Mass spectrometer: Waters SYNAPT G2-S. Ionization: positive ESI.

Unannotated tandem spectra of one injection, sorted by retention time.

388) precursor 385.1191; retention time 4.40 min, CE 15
{107.085, 814},{126.971, 999},{175.038, 684},{193.061, 684},{211.130, 647},{221.041, 740},{223.984, 684},{225.059, 870},{239.042, 740},{366.887, 870}

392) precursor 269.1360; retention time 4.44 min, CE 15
{101.028, 999},{104.965, 308},{110.071, 240},{115.975, 274},{140.863, 287},{168.116, 383},{179.084, 246},{202.090, 253},{235.201, 287},{269.136, 883}

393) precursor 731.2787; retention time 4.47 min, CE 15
{212.098, 717},{321.899, 794},{358.008, 743},{378.031, 692},{391.134, 871},{410.857, 768},{440.798, 999},{537.499, 794},{575.969, 819},{614.694, 743}

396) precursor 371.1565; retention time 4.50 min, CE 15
{135.082, 330},{175.952, 374},{188.065, 357},{197.116, 999},{220.035, 410},{239.110, 437},{243.038, 526},{276.041, 339},{293.145, 473},{312.124, 490}

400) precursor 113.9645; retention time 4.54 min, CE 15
{112.083, 999}

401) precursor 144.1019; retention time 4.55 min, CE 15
{126.703, 408},{127.053, 836},{134.624, 407},{144.105, 999}

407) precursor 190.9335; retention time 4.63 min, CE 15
{105.072, 549},{107.085, 999},{112.992, 574},{115.054, 799},{117.999, 549},{123.046, 741},{130.065, 674},{132.908, 624},{159.082, 724},{161.096, 949}

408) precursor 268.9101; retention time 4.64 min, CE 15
{138.127, 603},{140.018, 639},{145.053, 565},{153.919, 565},{165.995, 622},{172.955, 603},{187.003, 820},{209.073, 603},{249.040, 999},{267.115, 584}

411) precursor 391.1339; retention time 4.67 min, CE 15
{104.993, 242},{180.025, 179},{184.982, 206},{189.868, 175},{221.002, 230},{239.010, 556},{288.106, 184},{373.125, 202},{382.986, 211},{391.131, 999}

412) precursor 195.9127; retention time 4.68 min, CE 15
{105.083, 277},{108.068, 457},{113.939, 289},{113.964, 530},{124.050, 409},{126.064, 275},{126.128, 407},{138.965, 999},{151.867, 265},{170.105, 361}

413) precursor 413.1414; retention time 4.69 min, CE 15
{112.992, 328},{130.910, 353},{143.018, 353},{186.867, 353},{189.000, 384},{189.973, 338},{194.061, 307},{236.089, 384},{237.108, 999},{249.102, 438}

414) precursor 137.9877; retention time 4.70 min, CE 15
{115.057, 999},{116.973, 562}

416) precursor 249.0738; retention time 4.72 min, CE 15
{105.072, 134},{132.904, 709},{133.912, 152},{149.906, 999},{150.906, 113},{150.913, 145},{167.919, 330},{187.124, 134},{190.935, 243},{217.002, 119}

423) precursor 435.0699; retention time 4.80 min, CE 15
{317.099, 205},{323.087, 231},{324.059, 165},{325.069, 158},{353.097, 999},{354.100, 146},{355.109, 463},{355.115, 208},{435.068, 407},{435.076, 190}

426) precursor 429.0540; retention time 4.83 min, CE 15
{117.054, 438},{275.831, 424},{304.968, 506},{308.053, 506},{345.156, 493},{378.453, 807},{387.158, 521},{392.115, 465},{413.153, 712},{429.058, 999}

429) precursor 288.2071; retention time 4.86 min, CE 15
{127.019, 517},{144.105, 476},{145.105, 562},{160.994, 390},{210.869, 999},{245.114, 654},{259.065, 517},{279.958, 402},{281.338, 471},{288.209, 971}

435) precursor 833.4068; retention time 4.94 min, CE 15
{100.125, 192},{169.795, 999},{229.156, 313},{504.489, 198},{523.773, 230},{588.928, 203},{655.801, 203},{750.304, 302},{796.365, 198},{827.122, 510}

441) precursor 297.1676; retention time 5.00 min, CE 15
{102.878, 605},{132.901, 472},{140.144, 999},{152.987, 694},{171.979, 501},{198.982, 501},{206.838, 738},{216.938, 560},{238.893, 544},{253.019, 487}

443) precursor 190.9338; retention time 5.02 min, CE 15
{103.861, 851},{107.050, 999},{111.006, 428},{134.942, 628},{135.044, 485},{135.119, 542},{137.030, 457},{138.067, 657},{149.022, 771},{152.847, 794}

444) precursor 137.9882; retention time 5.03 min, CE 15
{100.955, 999}

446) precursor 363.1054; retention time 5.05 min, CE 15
{153.974, 802},{166.940, 737},{199.023, 999},{236.866, 786},{263.003, 753},{288.132, 934},{292.167, 802},{314.955, 753},{334.411, 770},{359.719, 753}

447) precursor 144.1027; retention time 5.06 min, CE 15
{105.002, 315},{124.870, 309},{131.052, 352},{144.105, 999}

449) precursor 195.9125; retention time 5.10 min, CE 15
{113.963, 288},{119.058, 383},{120.954, 999},{128.062, 519},{138.965, 442},{152.062, 538},{156.070, 346},{156.978, 365},{158.962, 864},{169.077, 516}

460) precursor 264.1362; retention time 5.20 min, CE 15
{122.072, 98},{123.082, 229},{138.067, 77},{144.058, 65},{151.076, 999},{151.923, 73},{189.089, 62},{189.094, 91},{191.106, 72},{203.106, 97}

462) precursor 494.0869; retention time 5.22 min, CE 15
{206.002, 278},{271.042, 210},{274.066, 215},{277.074, 237},{318.052, 288},{318.059, 261},{319.060, 999},{320.062, 414},{321.110, 266},{412.759, 250}

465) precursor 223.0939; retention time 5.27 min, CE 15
{107.086, 860},{121.041, 538},{121.951, 615},{132.907, 476},{147.913, 553},{164.922, 476},{171.930, 599},{179.084, 476},{181.041, 507},{209.875, 999}

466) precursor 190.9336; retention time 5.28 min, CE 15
{104.957, 456},{115.054, 508},{132.906, 298},{134.946, 403},{135.046, 999},{138.067, 543},{141.945, 806},{145.067, 523},{150.017, 315},{188.860, 368}

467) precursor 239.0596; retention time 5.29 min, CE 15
{115.055, 300},{136.010, 401},{140.963, 416},{151.025, 450},{151.924, 277},{156.889, 999},{167.121, 289},{186.045, 266},{202.072, 346},{225.079, 276}

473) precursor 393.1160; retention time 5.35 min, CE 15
{124.010, 792},{185.097, 603},{217.086, 999},{219.111, 689},{230.019, 637},{255.012, 672},{271.785, 620},{293.083, 772},{296.964, 706},{307.121, 655}

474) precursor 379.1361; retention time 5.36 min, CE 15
{113.056, 230},{135.043, 211},{158.065, 320},{159.134, 205},{172.086, 198},{210.023, 224},{216.076, 288},{244.119, 205},{295.107, 217},{379.134, 999}

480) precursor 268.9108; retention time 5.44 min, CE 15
{132.906, 999},{138.966, 520},{141.943, 561},{145.066, 547},{163.854, 547},{183.922, 547},{209.086, 520},{210.882, 670},{212.943, 452},{248.972, 465}

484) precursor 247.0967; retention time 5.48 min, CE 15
{132.905, 590},{133.911, 143},{143.083, 74},{147.913, 72},{149.908, 999},{150.917, 195},{167.918, 222},{175.125, 136},{190.934, 375},{219.110, 71}

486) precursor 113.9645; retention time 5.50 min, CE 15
{114.067, 999}

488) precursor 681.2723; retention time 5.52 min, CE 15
{119.011, 94},{203.053, 44},{338.872, 23},{361.074, 999},{362.079, 101},{363.078, 33},{470.799, 35},{486.985, 25},{621.704, 27},{681.270, 357}

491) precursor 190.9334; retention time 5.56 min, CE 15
{107.052, 828},{109.022, 725},{110.974, 390},{119.046, 512},{120.090, 828},{147.044, 999},{148.087, 390},{152.903, 366},{153.043, 634},{165.072, 390}

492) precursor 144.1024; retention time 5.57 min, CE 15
{128.061, 263},{144.103, 999}

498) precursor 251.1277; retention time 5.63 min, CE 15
{132.905, 999},{148.001, 155},{149.903, 221},{149.907, 728},{150.906, 225},{151.921, 242},{152.988, 270},{167.919, 634},{183.085, 195},{188.925, 992}

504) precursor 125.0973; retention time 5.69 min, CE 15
{111.110, 999}

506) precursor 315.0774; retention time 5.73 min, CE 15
{102.120, 39},{116.928, 44},{130.066, 999},{131.069, 68},{174.100, 40},{174.115, 29},{186.015, 45},{186.020, 111},{197.100, 29},{271.169, 39}

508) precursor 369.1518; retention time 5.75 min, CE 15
{105.071, 999},{124.009, 401},{159.083, 367},{163.002, 401},{214.085, 521},{237.116, 384},{241.029, 623},{243.830, 529},{247.103, 640},{253.070, 350}

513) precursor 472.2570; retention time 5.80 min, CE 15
{256.958, 141},{295.178, 142},{295.187, 363},{297.167, 999},{297.200, 218},{341.141, 371},{352.188, 135},{359.163, 187},{411.726, 150},{472.260, 752}

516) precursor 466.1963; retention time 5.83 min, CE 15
{141.023, 51},{203.068, 73},{220.035, 54},{255.149, 86},{289.158, 70},{291.156, 174},{293.171, 999},{294.169, 51},{294.178, 65},{383.051, 72}

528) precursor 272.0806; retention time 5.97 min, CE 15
{115.043, 584},{125.073, 569},{132.906, 687},{143.087, 661},{157.033, 860},{157.101, 645},{183.117, 630},{209.085, 999},{227.070, 589},{257.083, 768}

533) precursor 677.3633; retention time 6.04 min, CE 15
{333.105, 354},{339.998, 304},{358.010, 403},{403.000, 290},{411.176, 283},{425.666, 354},{501.322, 425},{543.255, 290},{656.024, 432},{677.372, 999}

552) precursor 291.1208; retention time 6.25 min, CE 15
{117.069, 749},{119.049, 825},{135.079, 838},{143.086, 808},{171.118, 999},{195.115, 852},{204.089, 793},{227.755, 749},{260.082, 793},{276.128, 793}

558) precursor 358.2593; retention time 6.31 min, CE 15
{111.014, 723},{123.118, 689},{143.088, 999},{148.090, 706},{177.061, 827},{217.076, 792},{263.037, 896},{293.053, 775},{339.107, 758},{344.148, 740}

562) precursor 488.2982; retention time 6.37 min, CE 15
{169.063, 394},{169.068, 283},{197.060, 357},{201.091, 283},{229.087, 999},{311.218, 322},{314.176, 320},{396.083, 362},{411.106, 308},{488.301, 341}

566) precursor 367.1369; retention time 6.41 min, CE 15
{163.907, 647},{180.876, 735},{185.086, 751},{199.022, 999},{200.026, 703},{203.074, 740},{215.834, 607},{243.012, 663},{291.182, 735},{367.138, 806}

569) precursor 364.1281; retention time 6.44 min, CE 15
{146.060, 427},{170.993, 427},{172.123, 416},{176.028, 405},{181.020, 468},{199.021, 481},{203.071, 999},{207.067, 416},{279.100, 395},{298.161, 458}

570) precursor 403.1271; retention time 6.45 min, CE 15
{179.997, 58},{223.080, 59},{230.164, 101},{243.142, 60},{276.097, 62},{278.103, 75},{301.137, 58},{318.072, 67},{331.209, 999},{332.214, 305}

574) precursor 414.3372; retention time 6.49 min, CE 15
{133.100, 330},{149.133, 136},{153.059, 150},{156.093, 167},{177.129, 148},{221.140, 161},{237.147, 260},{238.147, 181},{399.215, 145},{414.338, 999}

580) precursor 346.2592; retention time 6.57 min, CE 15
{131.018, 630},{131.089, 999},{152.072, 671},{155.086, 876},{174.056, 712},{187.047, 684},{205.057, 657},{228.182, 835},{271.127, 671},{276.963, 643}

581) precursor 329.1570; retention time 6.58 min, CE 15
{116.075, 876},{142.079, 999},{146.067, 824},{169.033, 981},{210.049, 719},{229.872, 789},{238.089, 876},{253.077, 999},{268.105, 911},{285.115, 876}

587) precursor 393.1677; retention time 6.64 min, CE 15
{105.072, 604},{145.101, 736},{147.117, 604},{148.966, 725},{223.061, 560},{253.155, 999},{289.109, 626},{317.065, 626},{337.136, 764},{355.264, 615}

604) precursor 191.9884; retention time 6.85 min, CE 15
{105.072, 367},{106.074, 339},{110.072, 731},{112.996, 375},{129.065, 446},{135.043, 999},{138.067, 339},{164.087, 464},{167.073, 479},{178.076, 642}

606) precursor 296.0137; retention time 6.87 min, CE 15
{107.086, 857},{111.077, 533},{115.053, 622},{117.069, 564},{119.085, 999},{133.100, 706},{141.068, 823},{145.107, 733},{173.135, 786},{225.066, 946}

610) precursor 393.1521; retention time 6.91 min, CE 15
{107.059, 506},{112.923, 402},{144.996, 644},{177.165, 460},{228.150, 483},{265.152, 999},{287.201, 449},{290.142, 494},{368.090, 805},{393.154, 621}

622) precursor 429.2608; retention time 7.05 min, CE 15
{133.105, 15},{149.131, 39},{158.006, 22},{200.150, 15},{210.122, 21},{237.166, 16},{255.206, 16},{261.152, 17},{409.199, 20},{429.262, 999}

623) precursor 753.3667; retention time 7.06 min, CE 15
{187.892, 330},{247.856, 306},{274.328, 222},{361.073, 414},{362.073, 216},{392.836, 222},{541.360, 276},{667.125, 222},{753.358, 999},{753.372, 583}

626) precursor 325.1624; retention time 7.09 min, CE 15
{134.114, 391},{151.869, 541},{157.034, 999},{169.020, 391},{179.840, 441},{201.023, 865},{229.079, 549},{240.830, 549},{242.832, 416},{243.236, 549}
